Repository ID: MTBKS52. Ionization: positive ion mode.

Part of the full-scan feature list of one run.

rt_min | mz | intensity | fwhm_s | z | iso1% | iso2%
2.22 | 114.080 | 5.1e0 | 5 | - | - | -
2.22 | 265.090 | 3.0e0 | 3 | - | - | -
2.24 | 115.967 | 9.1e0 | 6 | - | - | -
2.27 | 335.135 | 1.6e1 | 3 | - | - | -
2.27 | 476.223 | 4.1e0 | 4 | - | - | -
2.27 | 149.966 | 4.3e0 | 5 | - | - | -
2.27 | 138.960 | 3.0e0 | 5 | - | - | -
2.28 | 158.002 | 1.5e1 | 3 | - | - | -
2.28 | 140.953 | 3.0e0 | 5 | - | - | -
2.29 | 111.992 | 8.1e0 | 5 | - | - | -
2.29 | 297.980 | 3.0e0 | 5 | - | - | -
2.30 | 166.092 | 7.1e0 | 5 | - | - | -
2.30 | 116.983 | 4.1e0 | 3 | - | - | -
2.32 | 186.954 | 2.5e1 | 5 | - | - | -
2.33 | 111.017 | 1.1e1 | 5 | - | - | -
2.33 | 142.963 | 4.2e0 | 3 | - | - | -
2.33 | 109.028 | 4.1e0 | 4 | - | - | -
2.33 | 100.505 | 7.1e0 | 4 | - | - | -
2.34 | 157.999 | 1.2e1 | 3 | - | - | -
2.34 | 202.947 | 6.1e0 | 4 | - | - | -
2.35 | 203.060 | 1.3e1 | 5 | - | - | -
2.35 | 115.966 | 7.6e0 | 4 | - | - | -
2.36 | 143.036 | 5.1e0 | 7 | - | - | -
2.37 | 314.183 | 1.0e1 | 4 | - | - | -
2.39 | 179.054 | 1.7e1 | 5 | - | - | -
2.39 | 318.167 | 1.6e1 | 5 | - | - | -
2.41 | 128.953 | 4.2e1 | 23 | - | - | -
2.42 | 158.005 | 1.6e1 | 4 | - | - | -
2.43 | 186.959 | 3.0e1 | 6 | - | - | -
2.44 | 328.193 | 9.1e0 | 4 | - | - | -
2.44 | 112.954 | 1.0e1 | 8 | - | - | -
2.45 | 111.018 | 1.8e1 | 6 | - | - | -
2.45 | 139.024 | 3.8e0 | 3 | - | - | -
2.46 | 113.963 | 3.8e1 | 6 | - | - | -
2.46 | 138.054 | 1.5e1 | 2 | - | - | -
2.47 | 116.970 | 3.0e0 | 5 | - | - | -
2.49 | 114.970 | 1.3e1 | 6 | - | - | -
2.49 | 434.166 | 2.6e1 | 2 | - | - | -
2.49 | 112.015 | 9.9e0 | 9 | - | - | -
2.49 | 453.186 | 3.0e0 | 3 | - | - | -
2.50 | 452.163 | 1.3e1 | 3 | - | - | -
2.50 | 142.963 | 5.2e0 | 3 | - | - | -
2.51 | 159.966 | 1.3e1 | 6 | - | - | -
2.52 | 318.193 | 1.0e1 | 6 | - | - | -
2.53 | 233.990 | 4.6e0 | 4 | - | - | -
2.55 | 112.959 | 8.1e0 | 5 | - | - | -
2.56 | 131.050 | 3.2e1 | 3 | - | - | -
2.56 | 147.070 | 6.1e0 | 4 | - | - | -
2.57 | 117.966 | 4.1e0 | 6 | - | - | -
2.59 | 145.932 | 1.6e1 | 6 | - | - | -
2.60 | 434.161 | 3.5e1 | 5 | - | - | -
2.60 | 344.082 | 2.7e1 | 2 | - | - | -
2.60 | 156.967 | 9.1e0 | 4 | - | - | -
2.60 | 311.135 | 2.5e1 | 3 | - | - | -
2.60 | 369.096 | 1.1e1 | 4 | - | - | -
2.60 | 115.973 | 9.1e0 | 5 | - | - | -
2.61 | 110.017 | 8.1e0 | 7 | - | - | -
2.61 | 100.510 | 6.1e0 | 4 | - | - | -
2.61 | 102.011 | 5.1e0 | 4 | - | - | -
2.61 | 391.295 | 4.1e0 | 4 | - | - | -
2.62 | 141.961 | 3.9e1 | 22 | - | - | -
2.62 | 111.021 | 1.8e1 | 7 | - | - | -
2.62 | 114.078 | 1.0e1 | 5 | - | - | -
2.62 | 169.971 | 6.1e0 | 5 | - | - | -
2.62 | 195.936 | 3.5e0 | 6 | - | - | -
2.64 | 158.002 | 1.5e1 | 12 | - | - | -
2.65 | 155.028 | 2.3e1 | 3 | - | - | -
2.66 | 369.999 | 3.6e1 | 3 | - | - | -
2.68 | 391.203 | 5.5e0 | 4 | - | - | -
2.71 | 130.968 | 4.4e1 | 21 | - | - | -
2.71 | 404.153 | 3.9e1 | 4 | - | - | -
2.71 | 308.098 | 3.4e1 | 6 | - | - | -
2.71 | 422.166 | 2.1e1 | 3 | - | - | -
2.71 | 143.957 | 8.1e0 | 6 | - | - | -
2.72 | 154.980 | 8.8e0 | 3 | - | - | -
2.72 | 169.980 | 8.1e0 | 4 | - | - | -
2.72 | 117.938 | 7.9e0 | 3 | - | - | -
2.72 | 116.981 | 3.0e0 | 5 | - | - | -
2.73 | 127.037 | 4.1e0 | 5 | - | - | -
2.74 | 132.102 | 4.1e0 | 4 | - | - | -
2.77 | 158.085 | 1.0e1 | 6 | - | - | -
2.80 | 110.018 | 1.0e1 | 14 | - | - | -
2.80 | 202.954 | 6.1e0 | 6 | - | - | -
2.80 | 130.049 | 4.1e0 | 4 | - | - | -
2.80 | 140.987 | 3.8e0 | 7 | - | - | -
2.81 | 223.110 | 5.1e0 | 4 | - | - | -
2.81 | 389.245 | 3.0e0 | 3 | - | - | -
2.82 | 130.008 | 5.1e0 | 6 | - | - | -
2.82 | 114.972 | 1.6e1 | 18 | - | - | -
2.82 | 208.944 | 5.1e0 | 3 | - | - | -
2.83 | 177.054 | 4.1e0 | 5 | - | - | -
2.84 | 111.022 | 1.9e1 | 8 | - | - | -
2.84 | 158.004 | 1.4e1 | 9 | - | - | -
2.86 | 130.966 | 4.4e1 | 19 | - | - | -
2.86 | 193.925 | 4.1e0 | 4 | - | - | -
2.88 | 220.128 | 4.1e0 | 3 | - | - | -
2.89 | 360.200 | 1.4e1 | 5 | - | - | -
2.89 | 100.506 | 1.0e1 | 4 | - | - | -
2.91 | 179.130 | 8.1e0 | 4 | - | - | -
2.91 | 367.082 | 3.0e0 | 6 | - | - | -
